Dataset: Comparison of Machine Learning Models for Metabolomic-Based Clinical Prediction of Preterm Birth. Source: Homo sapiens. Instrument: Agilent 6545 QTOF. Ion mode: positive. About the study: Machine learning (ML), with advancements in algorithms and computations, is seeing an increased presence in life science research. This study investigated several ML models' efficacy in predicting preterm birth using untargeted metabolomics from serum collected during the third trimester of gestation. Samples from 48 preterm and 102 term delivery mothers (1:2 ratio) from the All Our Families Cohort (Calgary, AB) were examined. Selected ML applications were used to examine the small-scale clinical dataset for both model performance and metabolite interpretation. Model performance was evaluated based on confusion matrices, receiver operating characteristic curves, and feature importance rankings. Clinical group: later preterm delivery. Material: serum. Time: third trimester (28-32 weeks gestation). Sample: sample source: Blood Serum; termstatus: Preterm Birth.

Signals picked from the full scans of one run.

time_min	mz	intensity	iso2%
9.07	247.166	7.1e2	-
9.07	122.096	6.4e2	-
9.07	454.783	5.9e2	-
9.07	239.161	4.5e2	-
9.07	224.142	2.7e2	-
9.09	110.008	2.9e2	-
9.09	454.281	1.2e3	-
9.09	99.969	2.7e2	-
9.12	190.159	1.0e3	-
9.12	307.223	3.8e2	-
9.12	251.163	2.7e2	-
9.12	231.907	3.9e2	-
9.12	140.951	3.4e2	-
9.13	323.147	8.0e2	-
9.13	274.180	7.6e2	-
9.13	111.020	4.0e2	-
9.13	335.181	3.3e2	-
9.14	191.179	2.8e2	-
9.14	279.192	4.2e2	-
9.15	432.268	1.3e3	-
9.16	303.192	4.2e2	-
9.17	423.234	4.1e2	-
9.17	429.790	3.6e2	-
9.17	425.213	3.5e2	-
9.17	518.323	1.5e3	-
9.17	494.323	4.7e2	-
9.17	279.155	3.0e2	-
9.18	278.638	5.6e2	-
9.18	540.304	4.7e2	-
9.18	329.207	3.0e2	-
9.19	259.165	3.7e2	-
9.19	327.213	2.7e2	-
9.20	495.189	3.9e2	-
9.20	226.951	2.7e2	-
9.20	564.303	3.7e2	-
9.21	365.171	1.5e3	-
9.22	410.255	1.4e3	-
9.22	542.323	1.2e3	-
9.22	290.638	5.5e2	-
9.22	324.140	4.0e2	-
9.22	305.910	2.8e2	-
9.22	319.187	5.7e2	-
9.22	191.179	4.5e2	-
9.22	445.277	4.2e2	-
9.22	249.145	3.7e2	-
9.23	235.166	1.0e3	-
9.23	242.117	4.6e2	-
9.23	593.367	4.9e2	-
9.23	70.494	4.1e2	-
9.24	122.963	3.2e2	-
9.24	797.521	4.1e2	-
9.25	306.263	1.4e3	-
9.26	397.254	4.4e2	-
9.27	615.379	2.8e2	-
9.27	571.355	7.1e2	-
9.27	439.229	6.0e2	-
9.27	127.073	4.0e2	-
9.28	186.185	8.2e2	-
9.28	138.980	3.5e2	-
9.28	227.200	8.3e2	-
9.28	251.161	3.7e2	-
9.28	99.969	3.0e2	-
9.29	753.495	7.6e2	-
9.29	402.356	3.9e2	-
9.29	310.200	3.1e2	-
9.29	381.260	1.1e3	-
9.29	92.006	4.0e2	-
9.29	293.172	3.0e2	-
9.30	388.242	1.2e3	-
9.30	295.189	5.1e2	-
9.30	305.208	4.4e2	-
9.30	279.098	9.6e2	-
9.30	110.008	3.5e2	-
9.31	325.197	8.8e2	-
9.32	70.494	4.1e2	-
9.33	571.856	4.6e2	-
9.33	432.299	4.4e2	-
9.33	279.155	4.3e2	-
9.33	643.282	3.3e2	-
9.33	549.341	9.1e2	-
9.33	277.177	2.9e2	-
9.34	431.296	1.5e3	-
9.34	517.308	3.0e2	-
9.35	266.639	1.4e3	-
9.36	516.305	1.6e3	-
9.36	366.229	4.6e2	-
9.36	122.963	3.2e2	-
9.36	341.207	3.1e2	-
9.37	326.195	4.7e2	-
9.37	267.140	4.2e2	-
9.37	186.981	4.0e2	-
9.37	305.910	3.0e2	-
9.37	365.171	1.5e3	-
9.37	383.166	5.2e2	-
9.37	99.969	2.9e2	-
9.38	415.210	3.1e2	-
9.38	226.951	3.0e2	-
9.39	527.830	5.8e2	-
9.40	709.469	1.3e3	-
9.40	338.237	2.7e2	-
9.40	527.329	1.2e3	-
9.40	156.965	2.9e2	-
9.41	184.003	4.6e2	-
9.41	220.934	3.0e2	-
9.41	349.197	6.6e2	-
9.41	329.207	4.1e2	-
9.41	139.987	2.9e2	-
9.41	101.071	2.8e2	-
9.42	100.076	3.1e2	-
9.42	439.228	3.0e2	-
9.43	276.195	8.1e2	-
9.43	110.008	4.0e2	-
9.43	186.185	3.6e2	-
9.44	291.156	5.8e2	-
9.44	524.851	4.0e2	-
9.45	78.999	2.9e2	-
9.45	665.443	1.8e3	-
9.45	485.145	9.8e2	-
9.45	305.208	4.8e2	-
9.45	92.005	4.0e2	-
9.46	505.315	1.6e3	-
9.46	502.837	3.8e2	-
9.48	644.401	3.9e2	-
9.48	70.493	3.3e2	-
9.48	139.987	3.1e2	-
9.48	505.817	8.6e2	-
9.49	112.955	3.4e2	-
9.49	72.938	3.1e2	-
9.49	288.920	2.8e2	-
9.50	295.188	6.1e2	-
9.50	387.270	4.9e2	-
9.50	259.166	4.2e2	-
9.50	249.182	9.1e2	-
9.50	483.804	8.9e2	-
9.50	64.016	3.1e2	-
9.51	348.130	3.8e2	-
9.51	472.311	3.7e2	-
9.51	359.218	4.8e2	-
9.51	346.132	4.7e2	-
9.51	239.127	4.0e2	-
9.52	480.824	5.0e2	-
9.52	336.185	4.9e2	-
9.52	368.114	3.6e2	-
9.52	138.980	3.4e2	-
9.52	194.118	2.7e2	-
9.53	279.156	1.3e3	-
9.53	317.171	8.5e2	-
9.53	341.207	1.5e3	-
9.53	126.961	3.5e2	-
9.54	288.632	4.8e2	-
9.55	233.150	3.8e2	-
9.55	260.639	4.6e2	-
9.55	502.837	2.8e2	-
9.56	200.201	6.4e2	-
9.56	458.811	4.6e2	-
9.57	484.306	3.5e2	-
9.57	167.013	3.2e2	-
9.57	504.304	4.6e2	-
9.57	70.494	3.0e2	-
9.58	482.322	1.0e3	-
9.58	566.320	5.5e2	-
9.58	357.278	3.9e2	-
9.59	291.647	9.0e2	-
9.59	412.318	3.3e2	-
9.59	100.076	2.9e2	-
9.59	383.166	4.0e2	-
9.59	305.208	3.7e2	-
9.60	544.338	1.8e3	-
9.60	622.389	6.5e2	-
9.60	377.171	3.3e2	-
9.61	284.331	7.5e2	-
9.61	462.292	3.3e2	-
9.62	197.096	2.9e2	-
9.62	347.180	4.2e2	-
9.62	348.164	2.9e2	-
9.63	436.798	5.0e2	-
9.63	168.578	4.2e2	-
9.63	311.125	3.7e2	-
9.63	285.101	3.6e2	-
9.63	112.956	3.1e2	-
9.64	313.096	6.0e2	-
9.64	211.100	4.0e2	-
9.64	64.016	3.4e2	-
9.64	500.273	8.9e2	-
9.64	258.623	8.2e2	-
9.64	526.297	6.1e2	-
9.64	78.999	3.3e2	-
9.64	110.008	2.8e2	-
9.64	428.285	2.7e2	-
9.65	439.778	9.9e2	-
9.65	600.375	7.0e2	-
9.65	365.173	2.9e2	-
9.65	363.177	1.6e3	-
9.65	231.906	2.8e2	-
9.66	335.160	4.9e2	-
9.67	502.291	1.5e3	-
9.67	578.363	1.0e3	-
9.67	270.623	4.9e2	-
9.67	70.494	4.4e2	-
9.67	855.562	3.2e2	-
